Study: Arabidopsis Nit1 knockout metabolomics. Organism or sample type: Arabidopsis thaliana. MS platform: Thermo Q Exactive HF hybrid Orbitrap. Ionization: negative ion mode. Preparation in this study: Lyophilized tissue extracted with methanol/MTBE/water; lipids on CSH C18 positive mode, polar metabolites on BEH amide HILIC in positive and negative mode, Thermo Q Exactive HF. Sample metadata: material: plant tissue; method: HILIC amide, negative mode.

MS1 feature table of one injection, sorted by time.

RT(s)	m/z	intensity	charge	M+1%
354	100.003	6.1e5	-	-
354	535.146	5.0e5	1	24
354	134.864	4.7e5	-	-
354	256.020	4.4e5	-	-
354	365.124	4.3e5	1	17
354	161.045	2.7e5	-	-
354	347.026	2.6e5	1	18
354	224.005	2.1e5	-	-
354	136.862	2.0e5	-	-
354	656.148	1.1e6	1	33
354	406.031	7.4e5	1	11
354	242.052	4.8e5	1	4
354	115.002	4.1e5	-	-
354	113.023	2.8e5	-	-
354	242.015	2.3e5	-	-
355	133.013	1.1e6	-	-
355	133.049	5.3e5	-	-
355	424.051	2.4e5	1	18
355	65.906	2.3e5	-	-
356	339.108	3.1e6	1	18
356	191.019	2.5e6	1	8
356	533.167	7.9e5	1	23
356	72.992	5.4e5	-	-
356	218.030	2.1e5	-	-
356	132.867	7.3e5	-	-
356	121.028	5.0e5	-	-
358	371.135	5.6e5	-	-
358	701.135	3.7e5	-	-
358	717.109	2.5e5	-	-
358	348.072	5.1e5	-	-
358	337.150	4.5e5	-	-
358	135.044	3.6e5	-	-
358	355.067	2.5e5	-	-
358	147.044	2.1e5	-	-
358	128.034	3.5e6	-	-
358	422.042	5.2e5	-	-
358	68.006	2.7e5	-	-
358	438.969	2.6e5	-	-
359	681.158	3.6e6	1	22
359	420.047	3.3e6	-	-
359	208.037	2.1e6	1	15
359	193.013	1.1e6	-	-
359	817.145	1.0e6	1	32
359	119.266	7.6e5	-	-
359	179.071	5.4e5	-	-
359	340.100	5.2e5	-	-
359	174.937	5.1e5	-	-
359	119.269	4.5e5	-	-
359	223.980	3.8e5	-	-
359	383.062	3.6e5	-	-
359	439.035	3.4e5	-	-
359	402.068	3.3e5	-	-
359	304.245	3.2e5	-	-
359	115.002	2.8e6	-	-
359	84.769	2.3e6	-	-
359	164.047	2.3e6	1	13
359	337.367	3.8e5	-	-
360	241.002	3.4e6	-	-
360	121.028	2.1e6	-	-
360	321.062	2.0e6	1	20
360	259.013	1.0e6	-	-
360	224.866	9.7e5	-	-
360	176.916	8.4e5	-	-
360	320.959	8.0e5	-	-
360	85.019	7.4e5	-	-
360	163.039	7.0e5	-	-
360	71.011	5.7e5	-	-
360	317.996	3.9e5	-	-
360	407.060	3.7e5	-	-
360	222.147	3.2e5	-	-
360	98.963	3.0e5	-	-
360	239.056	2.9e5	-	-
360	438.998	1.7e6	1	27
360	98.955	1.7e6	-	-
360	75.462	1.4e6	-	-
360	379.943	1.1e6	-	-
360	285.001	9.6e5	-	-
360	196.923	8.2e5	-	-
360	133.013	7.8e5	-	-
360	169.788	4.3e5	-	-
360	75.573	4.2e5	-	-
360	75.463	4.0e5	-	-
360	346.831	4.0e5	-	-
360	85.020	3.9e5	-	-
360	440.084	3.8e5	-	-
361	527.011	3.5e6	1	22
361	71.012	2.7e6	-	-
361	111.763	2.3e6	-	-
361	787.135	1.7e6	1	40
361	111.766	1.2e6	-	-
361	545.022	9.7e5	-	-
361	895.116	8.2e5	-	-
361	331.571	4.1e5	-	-
361	451.046	3.7e5	-	-
361	97.958	3.5e5	-	-
361	112.014	3.4e5	-	-
362	372.043	2.0e6	-	-
362	91.002	1.6e6	-	-
363	129.018	1.3e6	-	-
363	519.100	2.6e5	-	-
363	675.106	2.4e5	-	-
363	187.941	2.2e5	-	-
363	207.029	7.9e5	-	-
363	369.083	6.5e5	1	18
363	430.081	2.6e5	-	-
364	439.161	3.8e5	1	25
364	469.256	3.0e5	-	-
365	270.977	5.4e5	-	-
365	132.867	4.6e5	-	-
365	535.146	4.3e5	1	27
365	182.996	2.4e5	-	-
365	133.050	5.4e5	-	-
366	142.998	1.0e6	-	-
366	323.088	3.8e5	1	21
366	514.166	2.2e5	-	-
366	191.019	2.3e6	1	7
366	99.008	1.0e6	-	-
366	231.931	7.1e5	-	-
366	89.023	6.1e5	-	-
366	111.008	6.1e5	-	-
366	72.992	5.7e5	-	-
366	701.135	4.5e5	1	37
366	338.952	3.3e5	-	-
366	188.035	3.1e5	-	-
366	717.109	3.1e5	1	42
366	361.114	2.8e5	-	-
366	161.008	2.4e5	-	-
366	159.029	2.3e5	-	-
366	147.065	2.1e5	-	-
367	195.050	2.3e5	-	-
367	103.002	2.2e5	-	-
367	418.085	7.1e5	-	-
367	463.049	4.0e5	-	-
369	112.987	4.5e5	-	-
369	124.983	2.9e5	-	-
370	100.003	5.8e5	-	-
370	345.109	4.3e5	1	18
370	292.031	2.7e5	-	-
370	500.157	5.3e5	1	24
370	85.028	2.8e5	-	-
371	341.124	9.5e5	1	18
372	373.150	4.8e5	1	22
372	440.024	3.4e5	1	18
372	149.045	2.5e5	-	-
372	133.050	8.0e5	-	-
372	523.148	7.6e5	1	20
372	179.055	6.2e5	-	-
372	133.013	4.5e5	-	-
372	236.056	2.7e5	1	20
373	217.035	7.0e5	1	10
373	111.008	5.8e5	-	-
373	100.003	5.3e5	-	-
373	357.119	5.1e5	1	18
374	99.008	1.1e6	-	-
374	132.867	4.5e5	-	-
374	72.992	4.4e5	-	-
374	339.109	2.3e5	1	19
374	338.089	2.6e6	-	-
374	678.169	2.0e6	-	-
374	401.084	1.5e6	1	17
374	384.094	5.0e5	1	17
374	151.039	3.9e5	1	6
374	195.029	2.6e5	-	-
375	283.104	2.3e6	1	12
375	194.049	6.8e5	-	-
376	116.927	2.9e5	-	-
376	85.028	3.0e5	-	-
377	142.998	1.3e6	-	-
377	215.032	3.7e5	-	-
377	675.106	3.2e5	1	24
377	398.021	3.0e5	1	16
377	535.146	2.7e6	1	30
377	242.052	5.7e5	1	8
377	419.135	2.1e5	-	-
378	89.023	5.2e5	-	-
378	72.991	3.7e5	-	-
378	365.124	2.1e5	1	24
378	99.008	1.2e6	-	-
378	111.008	6.5e5	-	-
378	132.867	4.5e5	-	-
378	101.023	4.0e5	-	-
378	349.041	8.6e5	1	14
378	309.062	5.9e5	1	15
378	506.120	5.4e5	1	21
378	193.050	4.6e5	1	10
379	112.984	3.6e5	1	4
379	391.100	7.1e5	1	15
379	374.109	5.7e5	1	18
379	668.184	3.3e5	1	29
379	166.050	2.6e5	-	-
379	364.081	2.2e5	-	-
380	91.002	1.9e6	-	-
380	361.114	2.2e5	-	-
381	531.147	2.8e6	1	24
381	514.157	2.6e6	1	27
381	468.151	1.2e6	1	26
381	504.128	8.9e5	1	20
381	808.233	7.7e5	1	39
381	132.867	3.7e5	-	-
381	325.078	2.6e5	1	13
